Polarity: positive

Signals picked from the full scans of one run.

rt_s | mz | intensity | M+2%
635 | 123.963 | 5.5e3 | -
635 | 441.297 | 5.0e3 | -
635 | 425.215 | 3.9e3 | -
635 | 447.905 | 3.8e3 | -
635 | 907.771 | 3.3e3 | -
635 | 149.931 | 3.2e3 | -
635 | 62.930 | 2.9e3 | -
635 | 421.208 | 2.2e3 | -
635 | 243.941 | 2.1e3 | -
635 | 532.383 | 1.0e4 | -
635 | 148.086 | 8.9e3 | -
635 | 713.442 | 8.8e3 | -
635 | 189.113 | 6.5e3 | -
635 | 177.113 | 3.7e3 | -
635 | 204.124 | 3.3e3 | -
635 | 191.129 | 3.3e3 | -
635 | 190.107 | 3.1e3 | -
635 | 561.416 | 2.9e3 | -
636 | 620.436 | 9.6e3 | -
636 | 163.097 | 8.2e3 | -
636 | 664.464 | 7.0e3 | -
636 | 213.113 | 3.8e3 | -
636 | 140.994 | 1.5e4 | -
636 | 393.210 | 1.3e4 | -
636 | 309.088 | 1.2e4 | -
636 | 884.600 | 1.0e4 | -
636 | 896.541 | 8.5e3 | -
636 | 709.584 | 7.3e3 | -
636 | 306.892 | 6.8e3 | -
636 | 767.546 | 1.6e4 | -
636 | 765.545 | 1.5e4 | -
636 | 703.845 | 1.4e4 | -
636 | 894.539 | 1.3e4 | -
636 | 257.939 | 1.1e4 | -
636 | 328.897 | 9.2e3 | -
636 | 780.066 | 9.2e3 | -
636 | 453.784 | 7.7e3 | -
636 | 845.536 | 7.4e3 | -
636 | 829.543 | 7.3e3 | -
636 | 860.618 | 6.7e3 | -
636 | 216.950 | 6.3e3 | -
636 | 868.536 | 6.1e3 | -
636 | 477.757 | 5.1e3 | -
636 | 544.336 | 3.9e3 | -
636 | 750.045 | 1.6e4 | -
636 | 763.608 | 1.5e4 | -
636 | 771.613 | 1.5e4 | -
636 | 395.759 | 1.5e4 | -
636 | 599.505 | 1.5e4 | -
636 | 385.754 | 1.5e4 | -
636 | 838.629 | 1.4e4 | -
636 | 797.624 | 1.4e4 | -
636 | 362.261 | 1.4e4 | -
636 | 776.556 | 1.3e4 | -
636 | 381.742 | 1.2e4 | -
636 | 490.814 | 1.1e4 | -
636 | 364.256 | 1.1e4 | -
636 | 764.057 | 1.1e4 | -
636 | 380.268 | 1.1e4 | -
636 | 385.277 | 1.1e4 | -
636 | 331.842 | 1.0e4 | -
636 | 405.787 | 9.7e3 | -
636 | 804.059 | 9.6e3 | -
636 | 738.526 | 9.3e3 | -
636 | 800.643 | 9.2e3 | -
636 | 700.525 | 8.9e3 | -
636 | 389.738 | 8.6e3 | -
636 | 360.220 | 8.4e3 | -
636 | 415.752 | 7.9e3 | -
636 | 822.640 | 7.7e3 | -
636 | 360.851 | 7.3e3 | -
636 | 785.070 | 7.2e3 | -
636 | 701.557 | 7.0e3 | -
636 | 791.048 | 6.9e3 | -
636 | 383.789 | 6.3e3 | -
636 | 476.747 | 6.2e3 | -
636 | 758.033 | 6.0e3 | -
636 | 752.049 | 5.9e3 | -
636 | 455.754 | 5.9e3 | -
636 | 801.684 | 5.8e3 | -
636 | 437.786 | 5.4e3 | -
636 | 492.347 | 5.2e3 | -
636 | 349.820 | 5.2e3 | -
636 | 820.613 | 5.1e3 | -
636 | 653.545 | 4.7e3 | -
636 | 803.522 | 4.1e3 | -
636 | 611.537 | 3.4e3 | -
637 | 577.517 | 1.6e4 | -
637 | 143.981 | 1.3e4 | -
637 | 404.255 | 1.2e4 | -
637 | 299.891 | 1.1e4 | -
637 | 625.516 | 1.1e4 | -
637 | 362.236 | 1.1e4 | -
637 | 421.225 | 9.5e3 | -
637 | 753.543 | 9.3e3 | -
637 | 623.504 | 9.1e3 | -
637 | 404.787 | 9.0e3 | -
637 | 651.536 | 9.0e3 | -
637 | 821.486 | 8.4e3 | -
637 | 394.749 | 8.1e3 | -
637 | 401.730 | 7.9e3 | -
637 | 402.744 | 7.0e3 | -
637 | 343.788 | 6.6e3 | -
637 | 476.314 | 6.4e3 | -
637 | 605.553 | 6.3e3 | -
637 | 422.731 | 6.1e3 | -
637 | 422.229 | 5.7e3 | -
637 | 369.745 | 4.1e3 | -
637 | 316.912 | 3.5e3 | -
637 | 289.888 | 1.3e4 | -
637 | 472.732 | 1.2e4 | -
637 | 140.989 | 1.1e4 | -
637 | 256.938 | 7.3e3 | -
637 | 359.166 | 7.1e3 | -
637 | 434.304 | 6.5e3 | -
637 | 370.246 | 5.4e3 | -
637 | 417.846 | 4.4e3 | -
637 | 485.740 | 4.3e3 | -
637 | 480.722 | 6.2e3 | -
637 | 432.765 | 6.0e3 | -
637 | 327.202 | 5.7e3 | -
637 | 419.757 | 5.1e3 | -
637 | 481.723 | 3.9e3 | -
637 | 961.458 | 3.7e3 | -
637 | 467.713 | 3.4e3 | -
637 | 530.191 | 3.3e3 | -
638 | 167.985 | 8.7e3 | -
638 | 420.764 | 7.8e3 | -
638 | 135.992 | 7.6e3 | -
638 | 466.217 | 5.7e3 | -
638 | 263.888 | 4.9e3 | -
638 | 479.721 | 4.8e3 | -
638 | 264.873 | 4.7e3 | -
638 | 497.738 | 3.5e3 | -
638 | 478.722 | 2.5e3 | -
638 | 953.425 | 1.2e4 | -
638 | 943.398 | 1.1e4 | -
638 | 129.952 | 1.0e4 | -
638 | 951.422 | 9.2e3 | -
638 | 231.898 | 8.5e3 | -
638 | 225.911 | 7.5e3 | -
638 | 254.915 | 7.1e3 | -
638 | 941.394 | 6.2e3 | -
638 | 408.788 | 5.7e3 | -
638 | 359.818 | 4.4e3 | -
638 | 238.943 | 3.2e3 | -
638 | 281.858 | 2.9e3 | -
638 | 971.414 | 2.7e3 | -
638 | 318.793 | 2.6e3 | -
638 | 452.708 | 2.5e3 | -
638 | 492.732 | 2.5e3 | -
638 | 104.958 | 2.4e3 | -
638 | 111.018 | 2.3e3 | -
638 | 483.723 | 2.1e3 | -
638 | 91.010 | 1.9e3 | -
638 | 133.927 | 1.3e4 | -
638 | 303.884 | 1.2e4 | -
638 | 108.961 | 6.5e3 | -
638 | 156.986 | 5.8e3 | -
638 | 148.087 | 5.2e3 | -
638 | 213.888 | 4.8e3 | -
638 | 297.868 | 4.2e3 | -
638 | 150.996 | 3.9e3 | -
638 | 245.914 | 3.7e3 | -
638 | 147.971 | 3.6e3 | -
638 | 493.742 | 2.4e3 | -
638 | 248.168 | 2.2e3 | -
639 | 126.970 | 1.4e4 | -
639 | 91.505 | 8.9e3 | -
639 | 279.859 | 8.5e3 | -
639 | 285.892 | 6.7e3 | -
639 | 305.900 | 6.6e3 | -
639 | 186.955 | 6.0e3 | -
639 | 286.892 | 6.0e3 | -
639 | 295.867 | 4.4e3 | -
639 | 88.509 | 4.2e3 | -
639 | 149.081 | 4.1e3 | -
639 | 296.859 | 4.1e3 | -
639 | 199.976 | 3.8e3 | -
639 | 100.510 | 3.5e3 | -
639 | 201.974 | 3.4e3 | -
639 | 204.967 | 2.8e3 | -
639 | 227.942 | 2.5e3 | -
639 | 253.838 | 2.2e3 | -
639 | 179.987 | 2.2e3 | -
639 | 362.841 | 2.0e3 | -
639 | 261.891 | 1.2e4 | -
639 | 99.512 | 7.4e3 | -
639 | 155.974 | 7.1e3 | -
639 | 165.112 | 6.6e3 | -
639 | 194.156 | 5.2e3 | -
639 | 243.922 | 5.1e3 | -
639 | 72.937 | 4.7e3 | -
639 | 252.971 | 4.0e3 | -
639 | 94.965 | 4.0e3 | -
639 | 117.958 | 3.5e3 | -
639 | 154.003 | 3.2e3 | -
639 | 339.900 | 2.7e3 | -
639 | 69.994 | 2.5e3 | -
639 | 115.978 | 1.5e4 | -
639 | 127.967 | 1.0e4 | -
639 | 278.894 | 9.2e3 | -
639 | 149.955 | 7.7e3 | -
639 | 136.462 | 7.1e3 | -
639 | 90.008 | 6.8e3 | -
639 | 127.457 | 5.2e3 | -
639 | 304.893 | 3.9e3 | -
639 | 280.887 | 3.2e3 | -
639 | 203.907 | 2.4e3 | -
639 | 290.919 | 2.4e3 | -
640 | 98.512 | 1.3e4 | -
640 | 118.064 | 9.6e3 | -
640 | 363.788 | 8.2e3 | -
640 | 304.889 | 4.2e3 | -
640 | 262.919 | 3.2e3 | -
640 | 380.804 | 2.3e3 | -
640 | 392.814 | 1.4e4 | -
640 | 189.960 | 3.8e3 | -
640 | 184.985 | 3.7e3 | -
640 | 211.953 | 2.8e3 | -
640 | 390.824 | 2.1e3 | -
640 | 176.971 | 1.3e4 | -
640 | 125.082 | 7.6e3 | -
640 | 61.007 | 5.0e3 | -
640 | 126.128 | 2.1e3 | -
641 | 129.067 | 6.9e3 | -
641 | 195.993 | 4.4e3 | -
641 | 82.014 | 4.0e3 | -
641 | 240.965 | 2.4e3 | -
641 | 250.896 | 2.1e3 | -
641 | 236.939 | 6.4e3 | -
641 | 293.898 | 2.5e3 | -
641 | 282.907 | 2.3e3 | -
641 | 338.901 | 2.1e3 | -
641 | 209.943 | 2.0e3 | -
642 | 388.842 | 4.6e3 | -
642 | 349.851 | 2.1e3 | -
642 | 348.824 | 4.3e3 | -
642 | 257.939 | 4.3e3 | -
642 | 360.844 | 4.2e3 | -
642 | 73.531 | 2.5e3 | -
642 | 410.825 | 2.1e3 | -
642 | 239.966 | 1.2e4 | -
642 | 148.976 | 6.0e3 | -
642 | 256.941 | 6.0e3 | -
642 | 365.828 | 3.6e3 | -
642 | 325.870 | 3.2e3 | -
642 | 233.965 | 2.1e3 | -
642 | 237.907 | 5.5e3 | -
642 | 226.955 | 2.9e3 | -
642 | 56.966 | 2.8e3 | -
642 | 274.904 | 2.7e3 | -
643 | 297.875 | 7.0e3 | -
643 | 244.946 | 5.3e3 | -
643 | 227.945 | 3.1e3 | -
643 | 241.995 | 2.1e3 | -
643 | 380.798 | 2.1e3 | -
643 | 449.779 | 3.2e3 | -
643 | 245.914 | 2.4e3 | -
643 | 257.936 | 4.1e3 | -
643 | 372.870 | 3.5e3 | -
643 | 321.898 | 3.2e3 | -
643 | 477.773 | 3.0e3 | -
643 | 404.814 | 3.0e3 | -
643 | 298.040 | 2.5e3 | -
643 | 229.139 | 2.0e3 | -
644 | 215.927 | 4.6e3 | -
644 | 269.919 | 3.5e3 | -
644 | 433.807 | 2.4e3 | -
644 | 433.798 | 2.2e3 | -
644 | 332.851 | 2.9e3 | -
644 | 220.904 | 1.9e3 | -
645 | 298.878 | 3.6e3 | -
645 | 227.942 | 2.9e3 | -
645 | 465.753 | 3.1e3 | -
646 | 285.892 | 5.6e3 | -
646 | 199.975 | 4.5e3 | -
646 | 407.825 | 1.9e3 | -
646 | 102.013 | 2.0e3 | -
646 | 245.952 | 1.9e3 | -
646 | 320.829 | 5.5e3 | -
646 | 175.535 | 3.6e3 | -
646 | 203.904 | 2.9e3 | -
647 | 184.540 | 2.2e3 | -
647 | 194.153 | 5.7e3 | -
648 | 274.951 | 2.5e3 | -
648 | 152.994 | 5.4e3 | -
648 | 217.994 | 2.6e3 | -
648 | 334.870 | 6.2e3 | -
648 | 423.805 | 2.7e3 | -
649 | 155.991 | 6.8e3 | -
649 | 277.863 | 4.6e3 | -
649 | 407.837 | 2.5e3 | -
650 | 318.897 | 6.2e3 | -
650 | 167.984 | 1.9e3 | -
651 | 210.938 | 2.1e3 | -
651 | 285.892 | 4.3e3 | -
652 | 295.883 | 2.9e3 | -
652 | 407.830 | 2.3e3 | -
652 | 254.951 | 2.1e3 | -
652 | 302.927 | 3.6e3 | -
652 | 423.805 | 2.5e3 | -
653 | 256.941 | 2.3e3 | -
653 | 193.929 | 2.0e3 | -
653 | 323.878 | 3.5e3 | -
653 | 294.866 | 2.0e3 | -
653 | 210.935 | 2.2e3 | -
654 | 234.946 | 4.4e3 | -
654 | 257.979 | 3.3e3 | -
654 | 217.994 | 3.3e3 | -
654 | 352.880 | 2.8e3 | -
655 | 202.012 | 3.1e3 | -
655 | 279.092 | 5.6e3 | -
656 | 295.880 | 3.1e3 | -
656 | 279.910 | 2.6e3 | -
656 | 142.081 | 2.4e3 | -
656 | 336.909 | 4.9e3 | -
656 | 145.955 | 3.1e3 | -
657 | 190.966 | 2.9e3 | -
657 | 257.975 | 3.7e3 | -
658 | 218.974 | 5.6e3 | -
658 | 236.939 | 5.2e3 | -
659 | 231.904 | 2.8e3 | -
659 | 278.932 | 3.0e3 | -
659 | 220.169 | 1.9e3 | -
660 | 198.941 | 1.4e4 | -
660 | 140.999 | 9.4e3 | -
660 | 88.023 | 7.2e3 | -
660 | 100.113 | 6.3e3 | -
660 | 77.038 | 5.6e3 | -
660 | 368.846 | 5.4e3 | -
660 | 280.097 | 5.0e3 | -
660 | 229.145 | 4.2e3 | -
660 | 187.928 | 2.8e3 | -
660 | 301.925 | 2.8e3 | -
660 | 560.780 | 2.3e3 | -
660 | 252.962 | 2.5e3 | -
661 | 217.994 | 3.5e3 | -
662 | 291.928 | 2.2e3 | -
662 | 166.471 | 2.2e3 | -
662 | 297.875 | 2.1e3 | -
662 | 341.889 | 2.0e3 | -
662 | 190.970 | 2.2e3 | -
663 | 276.895 | 7.2e3 | -
663 | 219.899 | 4.6e3 | -
664 | 165.982 | 3.4e3 | -
664 | 166.469 | 2.0e3 | -
664 | 246.861 | 1.9e3 | -
664 | 226.955 | 1.9e3 | -
664 | 156.991 | 2.2e3 | -
664 | 279.096 | 5.0e3 | -
664 | 354.920 | 4.1e3 | -
664 | 297.868 | 2.0e3 | -
665 | 220.166 | 1.9e3 | -
665 | 288.923 | 2.2e3 | -
665 | 166.472 | 1.9e3 | -
665 | 255.945 | 8.4e3 | -
665 | 357.080 | 1.9e3 | -
665 | 274.951 | 2.3e3 | -
666 | 217.997 | 3.4e3 | -
667 | 236.939 | 5.7e3 | -
667 | 318.903 | 3.1e3 | -
667 | 234.949 | 2.9e3 | -
668 | 279.910 | 3.8e3 | -
668 | 278.935 | 3.6e3 | -
668 | 190.968 | 2.1e3 | -
668 | 220.169 | 2.1e3 | -
669 | 272.936 | 2.1e3 | -
669 | 357.074 | 2.1e3 | -
669 | 274.961 | 2.4e3 | -
669 | 288.920 | 2.2e3 | -
670 | 111.969 | 4.0e3 | -
670 | 425.840 | 2.5e3 | -
671 | 355.038 | 1.9e3 | -
671 | 165.049 | 2.6e3 | -
671 | 185.559 | 2.6e3 | -
672 | 220.166 | 2.3e3 | -
672 | 272.933 | 2.5e3 | -
672 | 219.899 | 3.9e3 | -
672 | 239.966 | 2.3e3 | -
673 | 307.905 | 3.7e3 | -
673 | 231.904 | 2.3e3 | -
673 | 266.882 | 2.5e3 | -
673 | 356.912 | 1.9e3 | -
674 | 276.895 | 3.9e3 | -
675 | 357.080 | 2.6e3 | -
676 | 409.865 | 2.0e3 | -
676 | 279.907 | 4.0e3 | -
676 | 216.089 | 2.6e3 | -
676 | 274.961 | 2.6e3 | -
676 | 220.169 | 2.5e3 | -
676 | 288.920 | 2.0e3 | -
676 | 152.996 | 1.9e3 | -
677 | 239.966 | 2.5e3 | -
677 | 276.899 | 3.6e3 | -
678 | 219.899 | 3.7e3 | -
678 | 357.077 | 2.5e3 | -
678 | 266.878 | 2.2e3 | -
679 | 255.945 | 8.2e3 | -
679 | 279.910 | 4.3e3 | -
